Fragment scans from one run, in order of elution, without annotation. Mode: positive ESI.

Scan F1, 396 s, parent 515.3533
+++ (> 20 %) | 397.274	513.352	515.357
++ (5–20 %) | 109.114	151.106	249.150	275.209	371.254	439.281	455.311	457.330	512.353
+ (≤ 5 %) | 145.906	153.090	195.103	245.139	255.143	261.150	268.831	277.148	285.189	287.159	312.238	357.239	415.279	474.050	499.360	512.343

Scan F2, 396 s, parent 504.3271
+++ (> 20 %) | 504.328
++ (5–20 %) | 501.358	502.345
+ (≤ 5 %) | 109.103	111.082	133.099	165.061	165.133	195.083	201.202	233.117	235.133	249.148	251.126	263.163	267.109	294.154	294.216	295.220	307.166	393.238	405.264	462.360	463.316	467.347	485.337	501.319	501.848

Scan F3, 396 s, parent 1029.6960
+++ (> 20 %) | 1027.586	1027.647	1029.684
++ (5–20 %) | 151.084	153.171	159.119	207.143	215.100	225.772	235.230	273.182	293.213	337.192	351.114	475.311	484.051	505.352	513.358	533.336	551.339	604.346	618.373	655.389	689.408	705.422	731.508	745.010	1027.730

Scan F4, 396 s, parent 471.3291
+++ (> 20 %) | 471.327
++ (5–20 %) | 95.088	105.070	119.047	123.075	133.099	149.125	152.105	156.096	171.127	173.135	178.092	184.086	185.083	202.122	217.105	238.153	239.113	251.126	257.098	313.281	319.190	326.284	341.260	363.366	397.286	409.273	469.306

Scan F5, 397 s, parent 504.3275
+++ (> 20 %) | 504.327
++ (5–20 %) | 233.116	273.180	273.227	274.183	275.198	293.212	501.347	502.311	502.325
+ (≤ 5 %) | 74.017	121.105	142.059	175.145	253.111	261.102	294.212	316.180	321.238	355.768	361.190	433.899	437.269	437.306	461.342	463.319	485.341	502.357

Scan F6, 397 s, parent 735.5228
+++ (> 20 %) | 735.521
++ (5–20 %) | 175.080	213.118	291.160	677.487	732.431	732.471	733.470
+ (≤ 5 %) | 93.076	161.100	163.135	243.184	311.148	320.146	325.273	349.196	377.233	435.236	451.302	454.273	489.324	497.364	507.299	547.359	577.354	619.378	715.440	731.487

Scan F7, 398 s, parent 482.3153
+++ (> 20 %) | 482.314
++ (5–20 %) | 479.303	480.306
+ (≤ 5 %) | 123.048	133.104	135.077	155.104	161.135	163.148	165.135	167.103	187.169	198.083	199.143	201.163	217.199	235.132	245.137	253.200	285.240	295.243	297.262	309.204	315.156	352.311	369.230	450.334	480.241

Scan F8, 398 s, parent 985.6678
+++ (> 20 %) | 985.659
++ (5–20 %) | 110.105	123.080	131.085	169.086	181.093	205.110	251.120	311.155	313.281	317.171	319.188	333.202	345.259	428.201	433.241	443.440	497.367	515.337	515.377	535.287	559.305	577.335	585.385	613.329	673.428	983.598	983.782

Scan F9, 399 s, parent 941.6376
+++ (> 20 %) | 941.643
++ (5–20 %) | 117.068	150.095	187.148	233.077	274.189	333.208	415.280	427.226	433.410	467.322	521.350	547.353	561.342	615.407	618.332	937.605	939.615
+ (≤ 5 %) | 125.095	149.104	200.089	595.409	599.326	601.362	603.339	803.377	828.503	939.533

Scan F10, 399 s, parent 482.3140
+++ (> 20 %) | 482.314
++ (5–20 %) | 285.249	479.288	479.325	480.288	480.355
+ (≤ 5 %) | 109.060	109.101	124.050	145.107	163.867	167.080	182.082	185.151	189.098	201.164	221.093	222.159	234.161	237.094	246.156	253.106	320.231	390.357	415.318	415.755	437.743	439.284

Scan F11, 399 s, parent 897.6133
+++ (> 20 %) | 897.612
+ (≤ 5 %) | 147.121	167.111	169.088	217.110	221.087	241.113	253.112	273.169	289.173	297.176	353.230	355.275	357.202	427.083	427.210	481.344	505.359	507.299	510.294	511.323	565.336	637.492	643.364	715.393	893.519	894.552	895.556

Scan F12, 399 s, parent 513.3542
+++ (> 20 %) | 397.269	511.344	513.355
++ (5–20 %) | 56.074	107.086	128.064	129.873	135.045	142.085	150.069	194.110	195.106	213.110	217.058	217.205	221.141	222.127	237.124	247.127	267.155	297.207	303.285	311.197	319.221	373.208	376.337	381.260	411.283

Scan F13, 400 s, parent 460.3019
+++ (> 20 %) | 460.302
++ (5–20 %) | 145.100	213.112	231.124	254.189
+ (≤ 5 %) | 132.074	157.106	158.060	161.094	167.096	189.092	189.163	191.102	199.115	203.170	215.123	233.221	249.140	255.220	336.102	370.309	373.192	380.783	414.318	443.322	445.092	457.336	458.348

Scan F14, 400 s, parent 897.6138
+++ (> 20 %) | 897.614
+ (≤ 5 %) | 83.978	153.097	162.088	238.053	243.074	317.193	322.249	339.072	351.262	391.220	413.252	421.276	423.215	429.254	437.323	469.211	479.320	481.312	517.302	552.346	579.339	657.422	785.449	893.564	894.622	895.528	895.588

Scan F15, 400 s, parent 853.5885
+++ (> 20 %) | 853.586
+ (≤ 5 %) | 147.111	151.830	184.075	219.158	254.157	265.134	343.226	361.182	363.165	377.194	384.209	427.208	430.068	433.323	439.100	481.360	491.332	511.347	517.329	557.328	573.293	597.374	635.425	663.432	849.520	850.519	851.529

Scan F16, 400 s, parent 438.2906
+++ (> 20 %) | 438.288
+ (≤ 5 %) | 102.070	105.068	119.028	119.091	123.044	129.056	134.830	159.122	175.963	184.073	215.132	227.100	266.256	287.218	291.160	319.204	321.243	332.165	381.365	390.058	409.402	421.355	423.315	423.367	435.302	436.300	436.314

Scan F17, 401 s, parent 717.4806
+++ (> 20 %) | 401.233	714.466	715.449	717.479
++ (5–20 %) | 69.018	121.120	125.058	133.993	165.094	196.107	209.120	211.103	267.127	276.231	307.110	307.145	320.184	321.236	345.204	363.215	389.265	403.238	425.207	475.289	543.348	545.263	577.338	618.382

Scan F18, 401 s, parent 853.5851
+++ (> 20 %) | 853.584
+ (≤ 5 %) | 97.066	107.085	147.121	149.093	184.072	218.155	231.130	232.108	245.138	251.113	283.015	421.344	440.324	485.342	507.291	510.355	511.341	511.393	514.356	545.331	643.375	723.460	837.485	846.186	849.566	850.581	851.518

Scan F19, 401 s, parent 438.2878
+++ (> 20 %) | 438.288
++ (5–20 %) | 95.088	161.097	259.206	435.307	436.313
+ (≤ 5 %) | 105.077	115.112	121.065	146.105	163.107	167.041	175.140	185.130	191.176	191.894	207.143	209.157	214.089	239.152	244.179	260.167	263.072	285.188	285.252	328.969	356.278	392.311

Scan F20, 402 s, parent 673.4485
+++ (> 20 %) | 671.440	673.446
++ (5–20 %) | 115.074	119.041	125.095	135.079	157.101	159.124	161.090	167.077	184.080	227.136	241.124	263.033	279.093	303.181	343.203	359.215	379.437	401.215	401.247	413.245	419.209	437.267	515.344	635.383	654.522	670.440

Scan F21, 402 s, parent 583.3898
+++ (> 20 %) | 581.383	583.391
++ (5–20 %) | 95.027	113.029	139.074	152.033	181.114	201.027	209.125	211.094	219.113	243.178	247.169	256.266	267.157	283.156	293.170	311.158	327.229	392.283	393.332	410.267	493.295	513.369	530.798	580.416	581.359	581.468

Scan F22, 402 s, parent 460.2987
+++ (> 20 %) | 97.066	109.058	109.103	132.087	149.134	153.092	157.084	159.110	160.129	185.112	201.080	248.166	275.269	285.237	301.183	313.266	332.225	416.306	416.344	439.319	439.349	441.328	443.347	457.283	457.352	458.297	458.367	460.305

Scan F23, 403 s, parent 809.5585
+++ (> 20 %) | 809.558
++ (5–20 %) | 184.074
+ (≤ 5 %) | 97.074	101.035	104.103	107.083	127.075	185.086	189.092	239.174	281.212	339.176	365.140	389.225	435.231	461.267	480.342	509.324	511.329	513.361	545.345	652.448	805.499	805.550	806.485	806.552	807.544	807.631

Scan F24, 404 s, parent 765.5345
+++ (> 20 %) | 765.534
+ (≤ 5 %) | 101.865	119.090	121.096	159.119	163.003	185.137	191.095	205.117	207.105	209.135	227.124	267.119	269.262	361.235	381.186	441.318	523.335	525.297	532.298	550.350	632.411	647.451	689.637	763.446	763.492	763.521	763.590

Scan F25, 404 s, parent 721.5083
+++ (> 20 %) | 721.508
+ (≤ 5 %) | 121.054	157.062	197.058	222.094	237.112	263.166	265.148	267.116	302.164	317.168	377.219	391.289	411.313	419.248	441.333	465.331	521.335	534.309	534.351	579.370	645.158	658.279	710.441	717.465	718.479	719.455	719.876

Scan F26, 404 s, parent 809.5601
+++ (> 20 %) | 184.073	471.236	809.559
++ (5–20 %) | 124.996	185.072	191.102	211.149	222.089	229.174	280.157	295.137	299.165	307.340	383.196	411.316	427.234	431.219	441.267	465.332	466.342	471.326	522.330	546.355	805.457	805.519	806.476	806.539	807.542

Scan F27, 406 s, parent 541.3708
+++ (> 20 %) | 541.370
++ (5–20 %) | 83.904	107.088	133.099	134.113	135.117	140.042	162.052	168.165	191.101	192.101	195.144	201.124	214.124	291.197	307.186	309.145	334.750	345.201	349.186	407.282	410.348	447.296	494.347	497.353	538.822	539.338	539.394

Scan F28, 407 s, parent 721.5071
+++ (> 20 %) | 721.506
++ (5–20 %) | 719.453
+ (≤ 5 %) | 95.049	97.058	111.075	129.072	137.095	163.109	191.170	223.137	262.086	281.250	283.137	287.146	377.255	393.253	395.239	508.349	547.371	581.351	619.336	630.930	661.418	685.429	703.440	717.521	718.475	719.931

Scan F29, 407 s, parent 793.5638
+++ (> 20 %) | 793.563
++ (5–20 %) | 465.329
+ (≤ 5 %) | 107.082	161.091	175.074	184.070	219.059	219.113	221.196	289.127	319.226	335.150	353.235	411.363	463.267	463.313	466.339	467.306	503.277	511.348	520.376	632.375	779.473	789.503	790.468	790.542	791.354	791.500

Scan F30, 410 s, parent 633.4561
+++ (> 20 %) | 633.455
++ (5–20 %) | 631.421
+ (≤ 5 %) | 125.102	185.005	191.099	219.217	235.184	251.076	253.165	254.769	274.225	305.169	315.157	317.175	320.171	333.165	334.173	353.279	365.199	384.191	407.188	513.357	517.302	540.592	547.373	563.399	603.896	630.395

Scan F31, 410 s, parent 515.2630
+++ (> 20 %) | 259.125	397.268	398.273	411.290	439.277	513.350	515.264
++ (5–20 %) | 107.028	109.109	131.089	142.940	156.887	158.107	163.077	177.210	199.109	233.120	313.284	319.217	331.180	347.220	395.323	399.292	439.319	456.322	458.345	499.352	512.323

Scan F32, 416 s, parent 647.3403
+++ (> 20 %) | 527.392	647.340
++ (5–20 %) | 142.937	177.046	239.087	483.361	528.397	567.387	644.439	645.425
+ (≤ 5 %) | 155.039	157.099	193.042	221.083	261.216	277.182	279.153	283.112	304.200	335.179	349.222	351.178	351.281	453.428	527.094	529.385	643.036	643.438

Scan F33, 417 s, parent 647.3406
+++ (> 20 %) | 647.342
++ (5–20 %) | 208.143	279.162	309.126	333.201	347.251	527.394	528.389	530.348	612.410	644.428	645.413	645.551
+ (≤ 5 %) | 121.102	144.939	167.109	174.103	209.080	234.033	235.096	317.197	326.310	332.307	461.330	515.622	548.030	589.403	627.410

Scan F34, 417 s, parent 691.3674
+++ (> 20 %) | 571.420	691.368
++ (5–20 %) | 572.424	687.434	687.467	688.482	689.453
+ (≤ 5 %) | 121.103	135.124	153.979	184.073	195.057	259.168	287.148	331.164	337.116	337.248	361.194	366.228	391.239	391.277	419.242	432.869	437.267	493.318	517.303	560.384	575.383

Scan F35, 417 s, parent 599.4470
+++ (> 20 %) | 599.442
++ (5–20 %) | 114.101	135.121	145.105	149.094	161.001	172.120	175.154	177.089	205.879	235.175	239.082	266.266	268.170	275.089	286.127	299.134	319.188	329.172	338.315	347.254	407.353	418.733	419.315	437.294	447.301	563.901	596.402

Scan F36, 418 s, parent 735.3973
+++ (> 20 %) | 735.397
++ (5–20 %) | 142.938	615.448	616.461	732.481	733.473
+ (≤ 5 %) | 109.059	180.083	210.186	211.101	265.112	283.112	286.067	287.171	292.150	309.176	313.215	335.185	345.105	365.322	396.214	417.260	429.273	469.422	507.332	509.437	534.356	617.455

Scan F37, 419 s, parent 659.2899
+++ (> 20 %) | 131.084	167.145	170.104	245.150	261.113	265.205	276.179	314.205	317.172	318.177	325.273	326.275	361.213	363.178	373.217	389.221	391.248	397.763	403.179	418.437	428.281	507.330	523.346	655.431	656.465	656.474	657.435	659.298

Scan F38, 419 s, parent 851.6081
+++ (> 20 %) | 851.610
+ (≤ 5 %) | 111.042	145.102	147.113	166.839	184.077	219.111	287.197	313.268	351.175	367.188	389.202	407.330	419.290	461.295	464.349	507.241	549.354	581.310	678.406	765.485	780.435	792.712	813.489	834.526	847.536	849.543	849.596

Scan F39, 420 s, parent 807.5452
+++ (> 20 %) | 807.544
++ (5–20 %) | 184.072	257.159	267.175	365.140	449.323	521.246	551.305	805.472	805.550
+ (≤ 5 %) | 84.867	105.069	109.117	113.080	153.989	178.143	185.117	200.025	207.099	285.151	320.663	321.209	351.216	487.357	717.951	749.491	765.538	803.881

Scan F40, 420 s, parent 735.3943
+++ (> 20 %) | 337.261	367.343	417.222	731.490	732.464	733.480	735.394
++ (5–20 %) | 136.052	142.941	151.087	175.107	192.854	193.082	234.131	239.095	241.209	249.145	267.154	407.165	438.246	451.200	453.245	615.436	616.446	716.465	731.436	732.541	733.582

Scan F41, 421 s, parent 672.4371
+++ (> 20 %) | 672.438
++ (5–20 %) | 151.112	313.210	347.257	669.442	669.498	670.435
+ (≤ 5 %) | 107.082	109.106	139.007	165.094	284.223	302.279	322.146	337.237	359.234	365.244	369.220	401.230	429.252	438.451	462.309	487.392	489.355	515.367	655.459	657.423	668.910

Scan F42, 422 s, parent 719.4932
+++ (> 20 %) | 719.493
++ (5–20 %) | 347.265	717.458	717.489
+ (≤ 5 %) | 88.886	145.095	229.140	283.161	283.265	289.188	401.222	402.237	403.249	410.291	417.227	463.249	480.698	517.316	561.424	595.448	631.433	644.439	651.470	701.448	705.447	715.464	716.452	716.466

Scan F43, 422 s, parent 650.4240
+++ (> 20 %) | 650.423
++ (5–20 %) | 607.408	635.450	647.429	648.439
+ (≤ 5 %) | 92.106	95.097	171.007	197.091	209.082	261.189	267.158	278.785	282.138	283.260	288.162	333.232	335.211	335.255	337.106	337.182	381.226	540.366	545.416	629.424	646.467	646.900	648.921

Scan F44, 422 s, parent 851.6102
+++ (> 20 %) | 851.607
++ (5–20 %) | 849.566
+ (≤ 5 %) | 135.127	160.096	170.127	195.111	215.030	222.144	258.848	261.147	274.152	277.157	281.097	283.118	289.129	309.178	317.334	419.287	447.269	497.248	509.375	510.307	670.441	733.471	780.557	847.570	848.579	849.519

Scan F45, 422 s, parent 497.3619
+++ (> 20 %) | 381.278	495.325	497.360
++ (5–20 %) | 47.961	104.109	107.082	109.102	113.063	115.044	121.104	152.119	167.068	185.070	191.106	211.091	219.140	227.137	252.227	285.038	306.264	320.232	327.993	381.753	397.254	423.285	425.301	440.323	490.090

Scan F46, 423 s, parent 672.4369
+++ (> 20 %) | 347.256	669.437	672.435
++ (5–20 %) | 249.134	297.139	317.181	333.166	348.257	415.255	437.308	515.363	670.443
+ (≤ 5 %) | 163.799	290.160	303.195	349.244	381.273	383.216	423.344	435.299	439.355	447.167	451.305	469.365	493.402	509.348	615.400	659.430

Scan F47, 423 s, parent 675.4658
+++ (> 20 %) | 675.465
++ (5–20 %) | 347.257	673.436
+ (≤ 5 %) | 121.102	123.042	129.070	133.100	139.117	153.089	179.145	183.078	199.153	211.094	225.073	234.176	234.203	255.118	348.212	348.258	359.217	401.242	419.215	420.225	561.376	641.930	650.450	659.457	672.451

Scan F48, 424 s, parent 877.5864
+++ (> 20 %) | 877.589
++ (5–20 %) | 281.103	305.003	551.385	874.511	874.667	875.553	875.616
+ (≤ 5 %) | 99.041	178.119	204.106	211.117	277.140	286.996	307.200	313.267	396.252	461.334	477.322	491.295	504.358	509.348	547.363	595.329	693.473	841.480	873.536	874.577

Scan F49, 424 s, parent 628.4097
+++ (> 20 %) | 628.411
++ (5–20 %) | 347.258	625.432	626.410	626.432
+ (≤ 5 %) | 117.090	133.099	174.139	189.905	194.114	261.157	301.134	307.190	317.171	331.198	345.203	348.263	359.215	367.239	439.360	471.308	485.284	505.343	511.339	513.354	514.344	625.389	626.536

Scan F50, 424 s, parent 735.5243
+++ (> 20 %) | 733.481	735.526
++ (5–20 %) | 131.082	184.074	210.110	223.037	237.042	256.129	265.166	315.243	320.146	327.209	345.233	347.251	359.213	397.314	401.295	409.242	455.221	475.220	477.324	479.364	519.479	647.486	731.495	732.414	732.472	732.518

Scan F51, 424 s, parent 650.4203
+++ (> 20 %) | 283.261	647.469	648.445	650.424
++ (5–20 %) | 135.114	219.226	282.168	289.101	292.152	325.198	335.140	335.181	335.236	343.182	351.223	417.338	437.335	491.334	493.340	531.350	533.358	561.389	630.467	631.421	635.417	635.450	647.051	648.300

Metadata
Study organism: Homo sapiens
Acquired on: maXis
Study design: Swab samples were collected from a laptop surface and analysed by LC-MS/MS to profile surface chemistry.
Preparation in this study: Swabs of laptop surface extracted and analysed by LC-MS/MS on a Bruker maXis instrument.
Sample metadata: setting: laptop surface; material: laptop surface swab
Project: laptop v3
Accession: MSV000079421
